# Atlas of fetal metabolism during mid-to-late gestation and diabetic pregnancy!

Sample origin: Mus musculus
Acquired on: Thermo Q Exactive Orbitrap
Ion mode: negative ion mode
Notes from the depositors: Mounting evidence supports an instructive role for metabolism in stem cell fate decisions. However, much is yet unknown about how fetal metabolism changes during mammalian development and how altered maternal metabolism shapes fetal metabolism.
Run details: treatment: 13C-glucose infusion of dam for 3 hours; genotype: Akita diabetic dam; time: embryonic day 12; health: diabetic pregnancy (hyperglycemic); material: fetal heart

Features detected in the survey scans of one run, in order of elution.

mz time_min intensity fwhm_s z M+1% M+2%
78.994 4.52 3.6e4 25 - - -
343.063 4.52 3.1e4 44 - - -
248.057 4.52 2.8e4 16 - - -
94.992 4.52 2.7e4 54 - - -
144.044 4.52 2.6e4 13 - - -
160.948 4.52 2.5e4 70 - - -
439.074 4.52 2.4e4 35 - - -
551.206 4.52 2.3e4 16 - - -
296.259 4.52 2.3e4 130 - - -
347.111 4.52 1.9e4 19 - - -
204.087 4.57 2.1e5 35 1 11 -
92.044 4.57 1.9e5 22 - - -
116.034 4.57 1.9e5 32 - - -
207.077 4.57 1.8e5 22 1 13 -
270.102 4.57 1.6e5 25 1 16 -
92.024 4.57 1.4e5 19 - - -
348.091 4.57 1.2e5 25 - - -
118.050 4.57 4.7e4 38 - - -
92.010 4.57 4.2e4 19 - - -
155.034 4.57 4.2e4 25 - - -
184.987 4.57 4.0e4 123 - - -
99.005 4.57 3.6e4 25 - - -
166.046 4.57 2.9e4 111 - - -
210.043 4.57 2.9e4 28 - - -
467.224 4.57 2.8e4 19 - - -
288.058 4.57 2.1e4 79 - - -
173.956 4.57 2.0e4 15 - - -
155.107 4.57 1.7e4 60 - - -
264.109 4.62 2.4e5 35 1 11 -
158.118 4.62 2.3e5 35 1 10 -
161.044 4.62 2.3e5 32 - - -
103.014 4.62 2.1e5 25 - - -
89.046 4.62 1.4e5 28 - - -
197.021 4.62 6.9e4 35 - - -
220.118 4.62 5.1e4 35 - - -
130.081 4.62 3.9e4 29 - - -
142.995 4.62 3.8e4 28 - - -
302.000 4.62 3.5e4 25 - - -
224.092 4.62 2.3e4 51 - - -
261.149 4.62 1.9e4 57 - - -
160.097 4.68 2.8e5 35 1 8 -
183.029 4.68 6.3e4 70 - - -
130.102 4.68 6.2e4 35 - - -
171.004 4.68 5.0e4 57 - - -
184.097 4.68 4.1e4 35 - - -
130.126 4.68 4.0e4 25 - - -
130.091 4.68 3.7e4 35 - - -
223.010 4.68 3.2e4 25 - - -
308.073 4.68 3.2e4 35 - - -
156.988 4.68 3.1e4 23 - - -
150.016 4.68 2.1e4 32 - - -
141.091 4.68 1.5e4 36 - - -
306.058 4.73 1.2e5 26 1 18 -
130.046 4.73 2.7e4 25 - - -
302.035 4.73 2.6e4 16 - - -
132.090 4.73 2.3e4 29 - - -
131.083 4.73 2.0e4 25 - - -
280.078 4.78 1.9e5 19 1 18 15
119.034 4.78 1.8e5 64 - - -
281.099 4.78 1.7e5 19 - - -
220.092 4.78 1.6e5 32 1 13 -
300.120 4.78 6.2e4 26 - - -
123.988 4.78 5.9e4 29 - - -
283.089 4.78 5.8e4 19 - - -
236.979 4.78 5.0e4 19 - - -
265.104 4.78 4.6e4 16 - - -
350.081 4.78 4.0e4 13 - - -
447.191 4.78 3.8e4 44 - - -
349.086 4.78 3.2e4 19 - - -
196.072 4.78 2.6e4 26 - - -
145.970 4.78 2.3e4 19 - - -
199.144 4.78 2.1e4 38 - - -
200.002 4.78 2.1e4 120 - - -
179.958 4.78 2.0e4 13 - - -
182.977 4.78 2.0e4 54 - - -
187.084 4.78 2.0e4 26 - - -
208.072 4.78 1.7e4 23 - - -
182.049 4.78 1.4e4 13 - - -
94.976 4.78 1.4e4 36 - - -
241.108 4.78 1.2e4 22 - - -
152.009 4.84 3.2e5 26 1 4 -
176.056 4.84 1.9e5 32 1 12 -
328.099 4.84 1.7e5 16 - - -
179.066 4.84 1.4e5 23 - - -
101.980 4.84 6.3e4 29 - - -
339.927 4.84 5.4e4 26 - - -
136.006 4.84 4.6e4 29 - - -
205.082 4.84 4.4e4 19 - - -
161.092 4.84 4.3e4 19 - - -
209.948 4.84 4.1e4 13 - - -
162.939 4.84 4.0e4 19 - - -
444.198 4.84 3.5e4 38 - - -
231.098 4.84 3.0e4 32 - - -
150.920 4.84 2.7e4 26 - - -
124.983 4.84 2.7e4 16 - - -
372.125 4.84 2.5e4 16 - - -
226.067 4.84 2.5e4 32 - - -
134.081 4.84 2.3e4 22 - - -
239.052 4.84 2.3e4 19 - - -
358.054 4.84 2.1e4 19 - - -
148.969 4.84 2.0e4 22 - - -
201.112 4.89 2.1e5 39 1 10 -
112.022 4.89 1.1e5 29 - - -
239.987 4.89 6.9e4 32 - - -
113.025 4.89 3.2e4 29 - - -
100.052 4.89 3.2e4 32 - - -
213.012 4.89 3.0e4 29 - - -
278.124 4.89 2.7e4 29 - - -
357.938 4.89 2.5e4 26 - - -
341.120 4.89 2.2e4 13 - - -
310.097 4.89 2.1e4 35 - - -
330.069 4.89 2.0e4 19 - - -
86.023 4.89 1.6e4 29 - - -
180.029 4.89 1.1e4 22 - - -
156.012 4.95 2.9e5 29 - - -
267.073 4.95 2.0e5 35 1 15 -
157.015 4.95 1.2e5 32 - - -
151.025 4.95 5.1e4 29 - - -
296.073 4.95 5.0e4 26 - - -
250.068 4.95 4.4e4 26 - - -
182.974 4.95 3.7e4 140 - - -
253.050 4.95 3.1e4 29 - - -
533.228 4.95 1.8e4 29 - - -
290.124 4.95 1.8e4 26 - - -
245.139 4.95 1.8e4 39 - - -
339.123 4.95 1.6e4 23 - - -
187.072 5.00 1.9e5 29 - - -
112.014 5.00 1.4e5 26 - - -
131.009 5.00 8.7e4 29 - - -
158.019 5.00 3.7e4 29 - - -
125.899 5.00 2.5e4 13 - - -
215.987 5.00 2.5e4 23 - - -
165.030 5.00 2.3e4 48 - - -
180.002 5.00 2.2e4 16 - - -
163.014 5.00 1.5e4 26 - - -
355.187 5.00 1.5e4 22 - - -
121.033 5.00 1.5e4 16 - - -
160.024 5.00 1.3e4 22 - - -
343.898 5.00 1.2e4 26 - - -
144.029 5.05 2.6e5 26 1 7 9
390.134 5.05 2.2e5 32 1 18 8
126.018 5.05 1.3e5 26 - - -
251.032 5.05 8.2e4 32 - - -
223.992 5.05 4.2e4 19 - - -
236.953 5.05 2.7e4 23 - - -
188.036 5.05 2.6e4 19 - - -
100.039 5.05 1.9e4 45 - - -
476.170 5.05 1.5e4 19 - - -
185.092 5.05 1.4e4 16 - - -
203.091 5.05 1.3e4 16 - - -
133.017 5.05 1.1e4 23 - - -
235.953 5.11 2.5e5 35 - - -
95.024 5.11 1.7e5 26 - - -
317.100 5.11 1.1e5 29 - - -
231.023 5.11 1.0e5 19 1 15 29
209.041 5.11 9.5e4 22 - - -
288.060 5.11 7.3e4 16 - - -
320.161 5.11 6.3e4 19 - - -
266.063 5.11 6.1e4 19 - - -
137.023 5.11 4.8e4 31 - - -
283.133 5.11 3.2e4 32 - - -
146.064 5.11 2.9e4 19 - - -
132.102 5.11 2.3e4 32 - - -
328.975 5.11 1.8e4 23 - - -
237.055 5.11 1.7e4 13 - - -
146.051 5.11 1.6e4 13 - - -
198.004 5.11 1.5e4 42 - - -
182.020 5.11 1.3e4 22 - - -
134.960 5.11 1.3e4 16 - - -
160.996 5.11 1.2e4 13 - - -
185.056 5.11 1.1e4 16 - - -
225.064 5.16 1.3e5 19 - - -
414.170 5.16 8.6e4 19 - - -
192.033 5.16 5.8e4 47 - - -
74.023 5.16 5.2e4 35 - - -
285.094 5.16 4.9e4 19 - - -
195.044 5.16 4.9e4 25 - - -
155.034 5.16 4.7e4 31 - - -
136.039 5.16 4.7e4 35 - - -
168.027 5.16 4.0e4 16 - - -
283.078 5.16 3.7e4 16 - - -
313.931 5.16 2.8e4 29 - - -
357.133 5.16 2.8e4 16 - - -
265.057 5.16 2.4e4 13 - - -
215.047 5.16 1.8e4 19 - - -
156.004 5.16 1.7e4 22 - - -
220.936 5.16 1.7e4 13 - - -
134.027 5.16 1.6e4 16 - - -
171.040 5.16 1.5e4 26 - - -
418.183 5.16 1.3e4 25 - - -
189.040 5.22 1.9e5 19 - - -
126.904 5.22 1.8e5 19 - - -
254.015 5.22 1.2e5 16 - - -
203.067 5.22 1.2e5 25 - - -
182.937 5.22 1.1e5 32 - - -
320.011 5.22 3.9e4 13 - - -
179.020 5.22 3.0e4 13 - - -
94.969 5.22 2.3e4 155 - - -
215.837 5.22 2.2e4 13 - - -
174.040 5.22 2.1e4 25 - - -
